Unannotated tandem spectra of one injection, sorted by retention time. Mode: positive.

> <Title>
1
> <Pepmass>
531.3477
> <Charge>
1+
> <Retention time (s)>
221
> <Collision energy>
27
mz;Abundance
133.1003;1000
134.1037;455
171.1004;240
189.1108;224
149.0951;220
172.1037;104
153.0900;92
150.0984;87
190.1142;85
111.0798;54
127.0745;47
85.0644;41
154.0934;31
91.0536;27
END

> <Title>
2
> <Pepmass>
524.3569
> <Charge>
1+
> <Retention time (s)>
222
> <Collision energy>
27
mz;Abundance
184.0723;1000
185.0756;402
104.1065;317
186.0764;282
524.3583;183
506.3479;117
105.1098;103
86.0960;33
339.2871;27
463.2170;25
341.2936;13
106.1099;12
87.0994;11
124.9991;10
END

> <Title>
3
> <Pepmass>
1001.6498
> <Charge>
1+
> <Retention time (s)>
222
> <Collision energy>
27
mz;Abundance
184.0721;1000
522.3518;564
104.1064;254
504.3414;133
86.0960;27
124.9991;13
END

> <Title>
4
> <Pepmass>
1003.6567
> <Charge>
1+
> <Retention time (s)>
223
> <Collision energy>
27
mz;Abundance
184.0720;1000
104.1064;342
524.2689;314
523.3550;306
524.3581;211
522.3514;176
185.0754;172
463.2161;83
186.0762;81
459.2444;80
505.3441;68
105.1097;56
485.2596;54
506.3479;46
END

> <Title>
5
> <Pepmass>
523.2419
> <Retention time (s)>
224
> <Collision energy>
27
mz;Abundance
184.0722;1000
104.1065;251
185.0754;232
505.3451;90
105.1098;58
86.0960;24
523.2421;13
340.2905;12
END

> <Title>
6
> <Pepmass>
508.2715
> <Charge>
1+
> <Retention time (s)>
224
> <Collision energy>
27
mz;Abundance
508.2715;1000
184.0721;14
336.3232;8
360.1835;7
END

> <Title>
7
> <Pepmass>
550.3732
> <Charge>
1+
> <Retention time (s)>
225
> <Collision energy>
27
mz;Abundance
184.0720;1000
185.0755;362
186.0763;237
532.3643;30
86.0959;28
550.3741;17
148.8390;13
148.8500;11
124.9989;10
END

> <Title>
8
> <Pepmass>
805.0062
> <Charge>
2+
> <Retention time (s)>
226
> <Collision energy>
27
mz;Abundance
544.3334;1000
485.2601;838
104.1063;377
146.9807;159
173.4996;109
545.3357;103
486.2628;76
339.2863;66
507.2685;56
86.0956;55
184.0719;47
133.0850;32
544.3813;25
536.3661;24
END

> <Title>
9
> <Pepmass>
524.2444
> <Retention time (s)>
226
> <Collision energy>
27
mz;Abundance
184.0721;1000
185.0756;390
104.1064;283
186.0763;273
506.3477;108
105.1097;98
463.2166;42
339.2869;35
86.0960;32
524.2422;19
106.1099;13
167.9786;13
87.0993;11
341.2932;10
END

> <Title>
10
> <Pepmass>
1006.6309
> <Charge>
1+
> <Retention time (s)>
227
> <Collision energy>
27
mz;Abundance
184.0720;1000
522.3516;373
104.1064;237
504.3412;98
86.0960;37
124.9990;18
END

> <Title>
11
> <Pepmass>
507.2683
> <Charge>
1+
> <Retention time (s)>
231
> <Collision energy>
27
mz;Abundance
507.2682;1000
359.1805;18
END

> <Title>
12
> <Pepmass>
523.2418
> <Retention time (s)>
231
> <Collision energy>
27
mz;Abundance
184.0723;1000
185.0755;239
104.1065;192
505.3451;70
105.1098;42
523.2422;22
86.0960;22
340.2906;10
END

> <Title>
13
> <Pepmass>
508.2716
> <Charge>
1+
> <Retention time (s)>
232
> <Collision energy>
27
mz;Abundance
508.2715;1000
360.1831;10
336.3240;10
184.0721;7
359.1805;7
END

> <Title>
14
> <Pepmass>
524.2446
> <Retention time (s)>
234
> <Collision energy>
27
mz;Abundance
184.0721;1000
185.0756;400
186.0763;272
104.1064;220
506.3476;82
105.1097;71
463.2164;68
339.2870;52
86.0960;28
524.2426;26
167.9786;22
END

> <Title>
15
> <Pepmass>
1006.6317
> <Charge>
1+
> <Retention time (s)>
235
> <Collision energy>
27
mz;Abundance
184.0720;1000
522.3511;266
104.1064;181
504.3413;70
86.0959;25
124.9991;17
258.1075;15
END

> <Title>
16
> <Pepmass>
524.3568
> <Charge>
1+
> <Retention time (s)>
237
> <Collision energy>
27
mz;Abundance
184.0721;1000
185.0755;389
186.0763;267
104.1064;189
524.3579;113
506.3474;76
463.2166;61
105.1097;61
339.2869;51
86.0960;27
167.9786;23
124.9991;13
END

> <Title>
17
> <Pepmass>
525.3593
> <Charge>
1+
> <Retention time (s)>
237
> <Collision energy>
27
mz;Abundance
184.0720;1000
186.0763;580
185.0755;508
104.1063;242
525.3607;160
187.0798;120
464.2197;117
340.2902;107
507.3503;86
105.1097;82
86.0960;42
167.9785;41
339.2867;26
185.9890;14
END

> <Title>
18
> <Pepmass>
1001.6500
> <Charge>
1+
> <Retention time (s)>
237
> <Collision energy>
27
mz;Abundance
184.0720;1000
522.3514;326
104.1063;126
504.3406;103
86.0958;33
544.3289;21
491.2457;18
823.3713;18
149.9399;18
485.2602;18
827.5361;18
271.0789;17
451.9886;17
388.8351;17
END

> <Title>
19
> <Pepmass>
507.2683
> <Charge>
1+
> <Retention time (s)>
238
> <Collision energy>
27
mz;Abundance
507.2681;1000
359.1803;20
END

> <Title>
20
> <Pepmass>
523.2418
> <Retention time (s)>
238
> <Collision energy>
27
mz;Abundance
184.0722;1000
185.0755;235
104.1065;150
505.3451;60
523.2423;41
105.1098;34
86.0960;21
END

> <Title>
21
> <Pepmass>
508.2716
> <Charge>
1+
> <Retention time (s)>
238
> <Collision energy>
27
mz;Abundance
508.2714;1000
360.1837;12
336.3231;7
359.1795;5
END

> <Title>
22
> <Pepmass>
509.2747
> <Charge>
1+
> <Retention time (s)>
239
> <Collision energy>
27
mz;Abundance
509.2743;1000
361.1867;10
184.0719;7
337.3270;6
END

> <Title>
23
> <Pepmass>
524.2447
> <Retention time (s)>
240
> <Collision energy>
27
mz;Abundance
184.0720;1000
185.0755;375
186.0763;270
104.1064;187
524.2432;88
339.2868;85
463.2162;82
506.3475;75
105.1097;53
167.9785;30
86.0959;26
END

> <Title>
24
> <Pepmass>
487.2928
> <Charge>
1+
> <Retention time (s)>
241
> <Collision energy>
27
mz;Abundance
133.1003;1000
134.1036;671
375.1689;181
135.1069;142
91.0537;64
319.1074;45
149.0949;41
150.0983;30
92.0569;30
111.0796;28
172.1037;26
171.1002;25
153.0899;22
147.0793;21
END

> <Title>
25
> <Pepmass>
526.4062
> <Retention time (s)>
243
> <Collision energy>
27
mz;Abundance
526.4063;1000
256.2615;750
133.0850;91
89.0592;79
297.1672;68
197.0793;49
184.0721;41
327.1983;40
186.0764;34
341.3030;29
177.1109;27
185.0752;23
169.0845;22
274.2720;20
END

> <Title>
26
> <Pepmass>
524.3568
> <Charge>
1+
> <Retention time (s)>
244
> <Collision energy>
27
mz;Abundance
184.0720;1000
185.0755;385
186.0763;251
104.1064;180
524.3579;108
506.3476;74
339.2869;65
463.2163;61
105.1097;59
167.9785;32
86.0960;28
124.9991;11
END

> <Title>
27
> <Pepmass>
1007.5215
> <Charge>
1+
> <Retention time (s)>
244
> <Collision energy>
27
mz;Abundance
523.2418;1000
184.0720;479
104.1060;88
522.3513;57
523.3561;49
185.0753;38
526.3456;31
379.3982;30
909.8835;29
419.8330;28
218.1770;27
225.0647;26
374.8029;25
105.9191;25
END

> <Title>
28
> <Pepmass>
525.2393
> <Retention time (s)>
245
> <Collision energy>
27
mz;Abundance
184.0720;1000
525.2457;539
186.0762;517
185.0755;487
104.1064;195
340.2903;181
464.2192;160
187.0797;109
507.3504;87
167.9786;86
105.1096;80
465.3323;44
148.8384;27
148.8482;24
END

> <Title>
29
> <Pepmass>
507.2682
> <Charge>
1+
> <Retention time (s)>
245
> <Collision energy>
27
mz;Abundance
507.2682;1000
359.1803;22
END

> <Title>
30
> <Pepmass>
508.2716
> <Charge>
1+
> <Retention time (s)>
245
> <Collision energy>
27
mz;Abundance
508.2713;1000
360.1836;15
359.1807;8
END

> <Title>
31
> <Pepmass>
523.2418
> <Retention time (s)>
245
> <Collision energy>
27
mz;Abundance
184.0721;1000
185.0755;233
104.1064;160
523.2422;88
505.3449;59
105.1097;36
86.0960;21
END

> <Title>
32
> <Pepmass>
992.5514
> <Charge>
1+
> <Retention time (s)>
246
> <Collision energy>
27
mz;Abundance
507.2679;1000
508.2713;947
508.2089;17
359.1808;15
407.1168;14
503.5869;14
407.0828;13
108.8620;12
336.7503;12
106.8499;12
410.0163;11
198.8188;11
END

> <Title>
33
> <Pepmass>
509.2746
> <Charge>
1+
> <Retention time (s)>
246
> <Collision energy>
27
mz;Abundance
509.2744;1000
361.1861;11
360.1837;8
END

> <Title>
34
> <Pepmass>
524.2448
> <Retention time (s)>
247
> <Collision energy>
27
mz;Abundance
184.0720;1000
185.0755;373
186.0763;257
104.1064;175
524.2446;142
339.2868;101
463.2164;95
506.3475;71
105.1097;59
167.9784;36
86.0959;28
185.9886;10
END

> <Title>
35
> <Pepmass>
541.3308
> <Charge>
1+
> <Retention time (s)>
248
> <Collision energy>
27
mz;Abundance
541.3307;1000
328.2015;8
89.0590;7
405.1910;7
481.3585;6
266.7166;6
170.8799;5
END

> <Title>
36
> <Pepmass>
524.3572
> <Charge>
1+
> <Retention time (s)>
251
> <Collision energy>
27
mz;Abundance
184.0721;1000
185.0756;366
186.0764;248
104.1064;172
463.2165;95
524.3580;94
339.2871;80
506.3478;72
105.1097;57
167.9786;39
86.0959;31
END

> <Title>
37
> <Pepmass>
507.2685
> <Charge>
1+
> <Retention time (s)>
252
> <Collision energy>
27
mz;Abundance
507.2683;1000
359.1805;23
END

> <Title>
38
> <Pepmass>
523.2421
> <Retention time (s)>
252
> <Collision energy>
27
mz;Abundance
184.0721;1000
185.0755;239
104.1064;153
523.2422;78
505.3450;55
105.1098;34
86.0960;21
END

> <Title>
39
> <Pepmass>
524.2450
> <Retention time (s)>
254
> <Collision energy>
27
mz;Abundance
184.0721;1000
185.0756;363
186.0764;271
104.1064;178
339.2870;123
463.2166;98
506.3477;71
105.1098;54
524.2432;47
167.9786;45
86.0960;29
185.9890;12
87.0993;10
END

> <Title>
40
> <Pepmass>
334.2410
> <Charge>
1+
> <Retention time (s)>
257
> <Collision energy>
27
mz;Abundance
334.2412;1000
85.1006;144
287.9138;125
134.9975;85
124.9028;83
184.0307;82
END

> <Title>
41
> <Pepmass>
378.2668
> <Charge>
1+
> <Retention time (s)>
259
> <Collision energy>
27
mz;Abundance
378.2671;1000
363.1366;24
124.0791;23
END

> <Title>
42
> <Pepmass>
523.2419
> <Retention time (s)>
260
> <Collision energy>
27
mz;Abundance
184.0722;1000
185.0756;232
104.1065;166
505.3450;58
105.1098;38
86.0960;23
523.2421;11
END

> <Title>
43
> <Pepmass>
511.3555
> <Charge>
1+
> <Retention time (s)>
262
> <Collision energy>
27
mz;Abundance
184.0721;1000
104.1064;284
185.0755;247
511.3549;141
493.3451;85
105.1098;60
256.2335;42
255.2301;31
89.0592;29
86.0959;28
133.0851;25
328.2921;16
258.1086;11
END

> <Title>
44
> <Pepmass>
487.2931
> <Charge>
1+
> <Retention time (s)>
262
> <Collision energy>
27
mz;Abundance
133.1003;1000
134.1037;705
375.1693;646
135.1069;144
319.1071;140
431.2318;72
91.0538;63
149.0949;40
171.1000;32
92.0568;30
263.0455;28
150.0982;27
220.9327;26
147.0792;25
END

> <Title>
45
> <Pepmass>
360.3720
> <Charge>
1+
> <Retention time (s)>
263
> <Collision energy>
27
mz;Abundance
360.3717;1000
342.3616;27
106.0857;11
88.0753;6
END

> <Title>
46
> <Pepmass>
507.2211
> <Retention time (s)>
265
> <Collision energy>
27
mz;Abundance
359.1804;1000
387.1791;578
461.2156;295
198.9878;193
377.2638;179
273.1079;140
END

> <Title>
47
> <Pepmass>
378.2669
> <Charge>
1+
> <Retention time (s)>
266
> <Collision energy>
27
mz;Abundance
378.2669;1000
255.2296;55
89.0592;47
75.0891;37
374.4045;37
313.0139;36
75.0067;31
END

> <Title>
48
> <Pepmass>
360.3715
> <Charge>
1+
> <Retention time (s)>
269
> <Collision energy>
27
mz;Abundance
360.3717;1000
342.3615;27
106.0856;8
88.0752;6
END

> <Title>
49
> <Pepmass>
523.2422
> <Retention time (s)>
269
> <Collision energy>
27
mz;Abundance
184.0721;1000
185.0756;236
104.1064;228
505.3448;74
105.1097;50
523.2424;26
86.0959;23
END

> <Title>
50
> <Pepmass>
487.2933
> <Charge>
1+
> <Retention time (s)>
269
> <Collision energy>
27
mz;Abundance
133.1003;1000
134.1037;676
375.1693;448
135.1070;139
319.1074;120
91.0537;55
431.2317;44
149.0948;43
150.0983;31
92.0569;31
350.8897;29
172.1034;26
220.9326;24
171.1004;21
END

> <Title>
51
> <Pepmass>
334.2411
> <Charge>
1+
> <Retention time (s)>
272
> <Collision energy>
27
mz;Abundance
334.2411;1000
85.1006;102
103.0749;95
209.8875;50
192.8976;48
81.0693;44
END

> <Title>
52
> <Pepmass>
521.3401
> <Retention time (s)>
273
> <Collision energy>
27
mz;Abundance
184.0721;1000
185.0756;234
104.1065;65
521.3395;38
503.3301;30
105.1096;19
86.0958;18
124.9991;12
133.0850;10
END

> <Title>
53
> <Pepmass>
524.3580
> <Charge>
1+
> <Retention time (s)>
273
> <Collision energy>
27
mz;Abundance
184.0721;1000
185.0756;86
104.1064;85
186.0765;61
339.2871;55
524.3599;50
463.2165;32
506.3524;30
86.0960;19
105.1096;19
167.9785;15
327.2876;10
END

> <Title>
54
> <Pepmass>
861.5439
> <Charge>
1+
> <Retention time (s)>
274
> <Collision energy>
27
mz;Abundance
507.2681;1000
377.2632;51
184.0716;37
148.8434;23
148.8636;16
359.1807;16
148.8305;12
148.8526;12
743.2386;11
351.0918;10
356.0559;10
796.6841;10
END

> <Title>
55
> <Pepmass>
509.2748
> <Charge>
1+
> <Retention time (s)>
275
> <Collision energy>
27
mz;Abundance
509.2749;1000
360.1838;17
361.1865;16
453.2127;11
406.7981;6
END

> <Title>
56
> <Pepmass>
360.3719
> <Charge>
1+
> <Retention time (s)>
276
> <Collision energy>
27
mz;Abundance
360.3719;1000
342.3617;27
88.0750;8
106.0854;8
END

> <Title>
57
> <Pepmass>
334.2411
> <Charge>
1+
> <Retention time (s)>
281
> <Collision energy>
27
mz;Abundance
334.2411;1000
85.1006;103
89.0593;59
280.9409;54
275.8304;52
86.1039;49
210.2692;48
204.8581;43
80.0724;43
78.8918;42
END

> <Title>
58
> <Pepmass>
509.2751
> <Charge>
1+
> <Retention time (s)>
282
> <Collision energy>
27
mz;Abundance
509.2749;1000
361.1865;11
453.2125;7
360.1831;6
END

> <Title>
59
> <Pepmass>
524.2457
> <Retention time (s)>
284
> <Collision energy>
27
mz;Abundance
184.0722;1000
506.3575;18
86.0960;15
END

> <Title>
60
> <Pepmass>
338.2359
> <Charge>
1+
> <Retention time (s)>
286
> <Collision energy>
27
mz;Abundance
338.2359;1000
97.1006;26
95.0849;24
83.0850;19
81.0694;18
150.0982;15
109.1006;15
111.0798;13
149.1311;12
135.1160;12
321.3125;12
149.0950;12
121.1004;11
111.1161;11
END

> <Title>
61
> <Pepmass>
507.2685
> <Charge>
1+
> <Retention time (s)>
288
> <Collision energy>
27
mz;Abundance
507.2682;1000
359.1803;40
END

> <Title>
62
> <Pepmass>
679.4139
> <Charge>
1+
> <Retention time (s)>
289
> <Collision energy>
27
mz;Abundance
679.4136;1000
679.2764;7
679.5501;7
679.3040;5
679.5229;5
END

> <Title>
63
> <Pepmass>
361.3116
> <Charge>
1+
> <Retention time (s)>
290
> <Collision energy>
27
mz;Abundance
255.2304;1000
119.8823;515
197.0565;492
177.9290;481
97.9587;461
121.9197;457
107.9159;444
END

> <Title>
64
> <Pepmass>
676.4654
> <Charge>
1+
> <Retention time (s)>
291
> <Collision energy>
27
mz;Abundance
324.1864;1000
529.3034;860
268.1243;804
267.1210;778
323.1830;723
416.1759;631
417.1785;624
325.1892;610
473.2406;588
472.2379;440
528.3016;368
269.1263;358
435.1888;349
434.1864;347
END

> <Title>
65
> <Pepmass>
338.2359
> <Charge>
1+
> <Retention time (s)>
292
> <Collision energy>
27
mz;Abundance
338.2360;1000
97.1005;23
95.0848;20
135.1156;18
111.1161;15
83.0852;14
109.1004;13
121.1003;12
125.0955;12
81.0694;12
303.3031;11
111.0796;9
123.1159;9
312.9188;8
END

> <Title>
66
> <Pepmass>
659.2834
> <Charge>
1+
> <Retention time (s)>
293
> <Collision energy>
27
mz;Abundance
659.2833;1000
89.0591;9
133.0849;8
391.1616;6
END

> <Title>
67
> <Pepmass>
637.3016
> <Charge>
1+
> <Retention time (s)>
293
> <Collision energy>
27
mz;Abundance
581.2390;1000
525.1766;471
637.3013;144
393.0836;118
337.0215;73
469.1145;69
239.0450;13
295.1072;11
END

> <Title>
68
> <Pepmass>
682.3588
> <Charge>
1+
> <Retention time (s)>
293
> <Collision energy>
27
mz;Abundance
581.2390;1000
637.3009;691
487.2762;361
546.3489;249
525.1765;184
146.9808;161
341.3025;72
184.0721;43
346.1880;41
553.3325;35
609.3956;33
393.0819;28
86.0956;27
469.1120;23
END

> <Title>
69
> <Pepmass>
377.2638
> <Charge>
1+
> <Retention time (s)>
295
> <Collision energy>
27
mz;Abundance
377.2635;1000
89.0594;185
133.0854;105
197.0142;67
167.0383;59
278.8786;53
140.1829;53
313.1302;53
85.8870;50
144.9927;46
END

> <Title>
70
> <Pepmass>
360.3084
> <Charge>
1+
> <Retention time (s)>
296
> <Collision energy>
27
mz;Abundance
342.3613;1000
203.1263;706
221.0696;472
268.7962;456
204.0466;428
273.0346;400
END

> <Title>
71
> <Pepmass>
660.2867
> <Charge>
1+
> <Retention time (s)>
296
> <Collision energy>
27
mz;Abundance
660.2864;1000
184.0720;6
89.0590;6
END

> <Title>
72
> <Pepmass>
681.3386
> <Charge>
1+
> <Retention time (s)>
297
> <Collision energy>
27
mz;Abundance
552.3294;1000
608.3915;834
496.2662;593
184.0719;356
664.4531;334
551.3281;280
END

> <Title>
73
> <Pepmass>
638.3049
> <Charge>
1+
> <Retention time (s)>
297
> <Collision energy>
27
mz;Abundance
582.2424;1000
526.1801;430
638.3046;175
581.2390;145
525.1771;137
393.0833;77
337.0211;66
394.0867;54
470.1175;53
338.0245;30
469.1149;29
239.0446;12
END

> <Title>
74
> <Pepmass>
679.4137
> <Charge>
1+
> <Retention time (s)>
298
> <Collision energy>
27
mz;Abundance
679.4138;1000
679.5511;7
679.2772;7
679.5226;6
679.3043;5
END

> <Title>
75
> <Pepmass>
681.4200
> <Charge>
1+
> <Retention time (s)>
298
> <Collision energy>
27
mz;Abundance
681.4199;1000
552.3286;26
608.3890;24
496.2677;17
495.2625;9
184.0717;6
664.4520;6
END

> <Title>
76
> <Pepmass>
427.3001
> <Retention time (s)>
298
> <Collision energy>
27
mz;Abundance
427.3000;1000
324.3238;34
END

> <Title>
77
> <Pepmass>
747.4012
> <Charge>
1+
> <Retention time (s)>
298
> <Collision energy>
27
mz;Abundance
679.4136;1000
75.4894;35
173.4992;21
89.0591;13
75.4921;12
END

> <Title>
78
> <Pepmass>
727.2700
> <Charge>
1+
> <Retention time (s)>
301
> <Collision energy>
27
mz;Abundance
659.2828;1000
90.9759;40
659.3489;21
727.2767;13
405.7587;12
405.8152;11
308.0330;11
END

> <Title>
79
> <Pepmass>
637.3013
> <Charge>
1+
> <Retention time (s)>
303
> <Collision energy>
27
mz;Abundance
581.2386;1000
525.1763;515
637.3007;145
393.0834;107
469.1140;76
337.0210;71
147.1158;15
239.0452;14
END

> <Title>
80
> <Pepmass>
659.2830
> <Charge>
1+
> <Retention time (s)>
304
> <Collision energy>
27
mz;Abundance
659.2827;1000
133.0850;14
89.0592;11
END

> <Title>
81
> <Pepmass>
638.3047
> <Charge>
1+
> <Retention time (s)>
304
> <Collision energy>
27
mz;Abundance
582.2421;1000
526.1796;466
638.3036;157
581.2391;152
525.1762;146
337.0214;74
393.0831;73
394.0870;68
470.1180;43
469.1147;33
338.0244;28
585.4122;24
621.3074;22
469.3266;21
END

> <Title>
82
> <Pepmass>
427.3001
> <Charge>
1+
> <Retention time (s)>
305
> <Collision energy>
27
mz;Abundance
427.3000;1000
324.3237;14
END

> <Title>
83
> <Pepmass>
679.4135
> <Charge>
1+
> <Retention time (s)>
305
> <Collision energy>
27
mz;Abundance
679.4133;1000
679.5507;7
679.2772;6
679.3043;6
END

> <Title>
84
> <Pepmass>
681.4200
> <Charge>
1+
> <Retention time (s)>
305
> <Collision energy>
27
mz;Abundance
681.4199;1000
552.3281;95
608.3911;89
496.2668;47
664.4539;25
184.0716;22
495.2624;20
551.3269;12
407.4803;11
409.0574;10
217.1415;10
390.9055;9
109.9188;9
203.9282;9
END

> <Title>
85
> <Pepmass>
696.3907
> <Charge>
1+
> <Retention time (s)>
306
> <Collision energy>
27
mz;Abundance
696.3895;1000
288.9201;119
89.0591;71
184.0724;58
171.0112;49
192.0868;41
542.8522;40
END

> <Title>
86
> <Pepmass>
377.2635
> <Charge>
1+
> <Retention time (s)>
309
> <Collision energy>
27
mz;Abundance
377.2635;1000
89.0592;122
133.0847;67
176.0866;55
75.9380;47
146.9895;43
END

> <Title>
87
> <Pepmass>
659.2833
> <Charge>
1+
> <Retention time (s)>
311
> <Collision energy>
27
mz;Abundance
659.2829;1000
133.0850;32
89.0590;24
601.3670;21
541.3464;12
134.0880;8
216.1108;7
623.9131;6
133.9474;6
129.8267;6
407.2180;6
130.0222;6
544.5336;6
END

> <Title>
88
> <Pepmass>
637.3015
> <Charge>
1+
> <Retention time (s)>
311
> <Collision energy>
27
mz;Abundance
581.2387;1000
525.1765;464
637.3017;147
393.0833;125
469.1148;83
337.0212;72
525.2200;21
581.1639;17
295.1078;13
172.0918;12
593.2377;12
173.1715;11
210.2387;11
424.7317;10
END

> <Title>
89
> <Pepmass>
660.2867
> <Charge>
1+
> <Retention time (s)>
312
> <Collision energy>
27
mz;Abundance
660.2863;1000
602.3699;76
89.0590;38
409.4319;28
133.0849;23
646.1104;23
483.1859;23
182.9150;20
276.7561;19
80.0544;16
END

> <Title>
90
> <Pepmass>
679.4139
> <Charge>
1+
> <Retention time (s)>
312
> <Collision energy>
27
mz;Abundance
679.4134;1000
75.4892;31
75.4920;16
184.0721;11
END

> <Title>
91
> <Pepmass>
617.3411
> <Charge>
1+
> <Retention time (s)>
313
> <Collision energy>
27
mz;Abundance
617.3412;1000
611.8010;21
290.3474;20
543.1713;19
406.8528;18
82.0167;17
284.0998;17
END

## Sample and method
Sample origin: Helicoverpa armigera
Acquired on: Thermo Fusion Tribrid Orbitrap
Study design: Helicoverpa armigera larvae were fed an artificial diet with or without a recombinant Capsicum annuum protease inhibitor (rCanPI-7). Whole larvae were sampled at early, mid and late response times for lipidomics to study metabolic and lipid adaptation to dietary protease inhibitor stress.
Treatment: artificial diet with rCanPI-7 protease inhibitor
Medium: artificial diet
Material: whole larvae
Time: late response (48 h)
Method: positive mode
Title: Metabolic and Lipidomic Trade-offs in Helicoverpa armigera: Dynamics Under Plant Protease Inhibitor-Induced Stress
